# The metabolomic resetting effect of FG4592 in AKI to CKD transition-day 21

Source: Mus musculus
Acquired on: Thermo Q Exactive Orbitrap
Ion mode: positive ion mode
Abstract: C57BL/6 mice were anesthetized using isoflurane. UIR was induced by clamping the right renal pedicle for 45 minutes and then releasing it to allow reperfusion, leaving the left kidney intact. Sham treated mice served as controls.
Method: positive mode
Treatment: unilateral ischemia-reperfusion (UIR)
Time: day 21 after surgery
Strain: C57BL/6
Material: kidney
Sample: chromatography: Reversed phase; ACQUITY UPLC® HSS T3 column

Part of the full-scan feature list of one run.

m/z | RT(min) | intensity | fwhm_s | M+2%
152.1 | 7.71 | 2.3e5 | 32 | -
117.1 | 7.71 | 2.3e5 | 17 | -
264.1 | 7.71 | 2.2e5 | 8 | -
211.1 | 7.71 | 1.7e5 | 11 | -
188.1 | 7.74 | 4.2e5 | 6 | -
171.1 | 7.74 | 3.2e5 | 11 | -
157.0 | 7.74 | 2.7e5 | 6 | -
340.2 | 7.74 | 2.5e5 | 8 | -
245.2 | 7.74 | 2.2e5 | 12 | -
172.0 | 7.74 | 1.8e5 | 8 | -
385.3 | 7.74 | 1.8e5 | 6 | -
182.1 | 7.74 | 1.7e5 | 37 | -
188.1 | 7.76 | 1.8e6 | 5 | -
144.1 | 7.76 | 1.0e6 | 6 | -
206.1 | 7.76 | 3.1e5 | 6 | -
169.1 | 7.76 | 2.9e5 | 8 | -
133.1 | 7.76 | 2.5e5 | 14 | -
169.0 | 7.76 | 2.4e5 | 6 | -
226.1 | 7.79 | 1.7e6 | 5 | -
113.0 | 7.79 | 1.5e6 | 20 | -
194.1 | 7.79 | 8.3e5 | 14 | -
102.1 | 7.79 | 7.8e5 | 6 | -
111.1 | 7.79 | 7.0e5 | 14 | -
129.1 | 7.79 | 5.5e5 | 6 | -
292.2 | 7.79 | 3.9e5 | 12 | -
221.1 | 7.79 | 3.9e5 | 6 | -
127.1 | 7.79 | 3.8e5 | 6 | -
312.2 | 7.79 | 3.2e5 | 6 | -
328.2 | 7.79 | 3.2e5 | 6 | -
267.2 | 7.79 | 3.1e5 | 8 | -
125.1 | 7.79 | 2.0e5 | 20 | -
160.1 | 7.82 | 8.1e5 | 6 | -
180.1 | 7.82 | 7.9e5 | 6 | -
151.1 | 7.82 | 5.6e5 | 6 | -
223.1 | 7.82 | 4.7e5 | 14 | -
126.1 | 7.82 | 3.0e5 | 9 | -
99.1 | 7.82 | 2.4e5 | 23 | -
123.1 | 7.84 | 1.2e6 | 8 | -
130.1 | 7.84 | 6.0e5 | 38 | -
292.6 | 7.84 | 2.2e5 | 8 | -
154.1 | 7.84 | 1.9e5 | 21 | -
204.1 | 7.84 | 1.7e5 | 80 | -
105.0 | 7.87 | 2.5e6 | 5 | -
118.1 | 7.87 | 2.4e6 | 6 | -
181.1 | 7.87 | 7.6e5 | 5 | -
120.1 | 7.87 | 5.1e5 | 34 | -
156.0 | 7.87 | 5.0e5 | 17 | -
221.1 | 7.87 | 4.1e5 | 6 | -
292.4 | 7.87 | 3.6e5 | 14 | -
128.1 | 7.87 | 3.3e5 | 17 | -
168.1 | 7.87 | 1.9e5 | 22 | -
171.1 | 7.89 | 2.2e6 | 17 | -
127.0 | 7.89 | 1.1e6 | 11 | -
166.1 | 7.89 | 9.1e5 | 26 | -
350.2 | 7.89 | 5.6e5 | 6 | -
151.1 | 7.89 | 4.3e5 | 12 | -
139.0 | 7.89 | 3.9e5 | 23 | -
699.4 | 7.89 | 3.5e5 | 6 | -
174.1 | 7.89 | 3.0e5 | 69 | -
375.1 | 7.89 | 2.8e5 | 5 | -
256.2 | 7.89 | 1.9e5 | 9 | -
144.1 | 7.92 | 9.1e5 | 14 | -
136.1 | 7.92 | 7.5e5 | 18 | -
224.1 | 7.92 | 7.4e5 | 11 | -
171.1 | 7.92 | 3.7e5 | 32 | -
187.1 | 7.92 | 3.6e5 | 29 | -
134.1 | 7.92 | 3.3e5 | 8 | -
157.0 | 7.92 | 3.1e5 | 26 | -
137.1 | 7.92 | 2.8e5 | 8 | -
141.1 | 7.92 | 2.6e5 | 9 | -
222.1 | 7.92 | 2.1e5 | 93 | -
84.1 | 7.94 | 3.6e5 | 6 | -
416.2 | 7.97 | 2.4e6 | 5 | -
226.1 | 7.97 | 1.9e6 | 6 | -
177.1 | 7.97 | 3.9e5 | 8 | -
252.1 | 7.97 | 2.7e5 | 6 | -
125.1 | 7.97 | 2.0e5 | 18 | -
117.1 | 7.97 | 1.8e5 | 8 | -
129.1 | 8.00 | 5.7e5 | 9 | -
243.1 | 8.00 | 3.3e5 | 5 | -
160.1 | 8.00 | 2.5e5 | 28 | -
137.1 | 8.00 | 2.0e5 | 28 | -
186.1 | 8.00 | 1.9e5 | 5 | -
132.1 | 8.02 | 3.5e6 | 14 | -
301.1 | 8.02 | 1.1e6 | 100 | -
127.0 | 8.02 | 1.1e6 | 70 | -
127.1 | 8.02 | 6.3e5 | 11 | -
933.3 | 8.02 | 2.6e5 | 6 | -
141.1 | 8.02 | 2.3e5 | 6 | -
205.1 | 8.05 | 2.2e6 | 15 | -
113.0 | 8.05 | 1.3e6 | 6 | -
128.1 | 8.05 | 9.1e5 | 60 | -
151.1 | 8.05 | 5.0e5 | 5 | -
223.1 | 8.05 | 4.5e5 | 22 | -
114.1 | 8.05 | 4.3e5 | 61 | -
302.1 | 8.05 | 2.5e5 | 152 | -
881.6 | 8.05 | 2.2e5 | 9 | -
933.5 | 8.05 | 1.9e5 | 17 | -
881.7 | 8.05 | 1.7e5 | 17 | -
200.0 | 8.07 | 1.3e6 | 54 | -
991.8 | 8.07 | 3.0e5 | 8 | -
933.6 | 8.07 | 2.0e5 | 11 | -
154.1 | 8.07 | 2.0e5 | 14 | -
258.1 | 8.10 | 9.2e5 | 6 | -
235.2 | 8.10 | 6.7e5 | 8 | -
187.1 | 8.10 | 3.3e5 | 8 | -
249.1 | 8.10 | 2.6e5 | 116 | -
169.1 | 8.10 | 2.5e5 | 32 | -
191.1 | 8.10 | 2.3e5 | 38 | -
211.1 | 8.10 | 2.0e5 | 18 | -
162.1 | 8.12 | 9.1e5 | 6 | -
139.0 | 8.12 | 3.3e5 | 18 | -
128.1 | 8.12 | 3.0e5 | 12 | -
157.0 | 8.12 | 2.8e5 | 9 | -
933.7 | 8.12 | 2.4e5 | 8 | -
111.1 | 8.15 | 2.4e6 | 8 | -
171.1 | 8.15 | 2.1e6 | 6 | -
224.1 | 8.15 | 8.3e5 | 17 | -
114.1 | 8.15 | 8.1e5 | 6 | -
129.1 | 8.15 | 5.9e5 | 11 | -
107.1 | 8.15 | 5.2e5 | 18 | -
151.1 | 8.15 | 4.5e5 | 12 | -
221.1 | 8.15 | 3.8e5 | 35 | -
129.1 | 8.15 | 3.2e5 | 29 | -
238.1 | 8.15 | 2.0e5 | 12 | -
123.1 | 8.17 | 1.1e6 | 6 | -
127.1 | 8.20 | 5.7e5 | 8 | -
170.1 | 8.20 | 2.9e5 | 9 | -
141.1 | 8.20 | 2.7e5 | 14 | -
259.1 | 8.20 | 2.1e5 | 12 | -
139.1 | 8.20 | 2.0e5 | 23 | -
260.7 | 8.22 | 2.2e6 | 5 | -
172.1 | 8.22 | 8.5e5 | 8 | -
120.1 | 8.22 | 5.7e5 | 26 | -
139.0 | 8.22 | 4.4e5 | 11 | -
316.2 | 8.22 | 3.5e5 | 8 | -
117.1 | 8.22 | 2.6e5 | 18 | -
110.5 | 8.22 | 2.4e5 | 29 | -
99.1 | 8.22 | 2.3e5 | 24 | -
99.5 | 8.22 | 2.2e5 | 34 | -
155.1 | 8.22 | 2.0e5 | 15 | -
170.1 | 8.25 | 1.7e6 | 6 | 13
172.1 | 8.25 | 1.2e6 | 12 | -
288.2 | 8.25 | 1.2e6 | 5 | -
210.1 | 8.25 | 9.6e5 | 6 | -
144.1 | 8.25 | 9.3e5 | 18 | -
188.1 | 8.25 | 9.3e5 | 6 | 7
142.1 | 8.25 | 7.0e5 | 6 | -
233.2 | 8.25 | 4.8e5 | 5 | -
84.1 | 8.25 | 3.1e5 | 9 | -
160.1 | 8.25 | 2.5e5 | 27 | -
98.1 | 8.25 | 2.3e5 | 9 | -
153.1 | 8.25 | 1.9e5 | 12 | -
136.1 | 8.28 | 8.0e5 | 31 | -
144.1 | 8.28 | 8.0e5 | 28 | -
128.1 | 8.28 | 3.9e5 | 14 | -
237.2 | 8.28 | 2.7e5 | 18 | -
133.1 | 8.28 | 1.9e5 | 11 | -
294.0 | 8.28 | 1.8e5 | 8 | -
881.6 | 8.28 | 1.8e5 | 11 | -
171.1 | 8.30 | 2.3e6 | 12 | 5
102.1 | 8.30 | 2.0e6 | 29 | -
332.9 | 8.30 | 1.0e6 | 6 | -
199.2 | 8.30 | 8.5e5 | 92 | -
333.2 | 8.30 | 6.4e5 | 6 | -
223.1 | 8.30 | 5.0e5 | 21 | -
90.5 | 8.30 | 3.1e5 | 14 | -
208.1 | 8.30 | 2.6e5 | 8 | -
333.5 | 8.30 | 2.3e5 | 6 | -
217.2 | 8.30 | 2.2e5 | 96 | -
167.1 | 8.30 | 1.8e5 | 9 | -
129.1 | 8.33 | 5.2e5 | 4 | -
151.1 | 8.33 | 4.0e5 | 12 | -
119.1 | 8.33 | 3.1e5 | 75 | -
187.1 | 8.33 | 3.0e5 | 15 | -
169.1 | 8.33 | 2.1e5 | 12 | -
192.1 | 8.33 | 1.9e5 | 9 | -
132.1 | 8.35 | 3.5e6 | 23 | 4
144.1 | 8.35 | 9.5e5 | 9 | -
126.1 | 8.35 | 6.8e5 | 58 | -
120.1 | 8.35 | 5.2e5 | 17 | -
144.1 | 8.35 | 5.0e5 | 9 | -
114.1 | 8.35 | 4.9e5 | 69 | -
151.1 | 8.35 | 4.8e5 | 9 | -
156.0 | 8.35 | 4.6e5 | 46 | -
84.1 | 8.35 | 3.7e5 | 17 | -
157.0 | 8.35 | 3.5e5 | 12 | -
141.1 | 8.35 | 2.8e5 | 9 | -
100.1 | 8.35 | 2.3e5 | 34 | -
154.1 | 8.35 | 2.0e5 | 11 | -
152.1 | 8.35 | 1.8e5 | 8 | -
130.1 | 8.38 | 6.2e5 | 18 | -
107.1 | 8.38 | 6.0e5 | 12 | -
128.1 | 8.38 | 2.8e5 | 15 | -
100.1 | 8.38 | 2.7e5 | 26 | -
176.1 | 8.38 | 2.5e5 | 7 | -
191.1 | 8.40 | 2.4e5 | 31 | -
99.5 | 8.40 | 2.3e5 | 17 | -
125.1 | 8.40 | 2.3e5 | 18 | -
211.1 | 8.43 | 4.9e5 | 6 | -
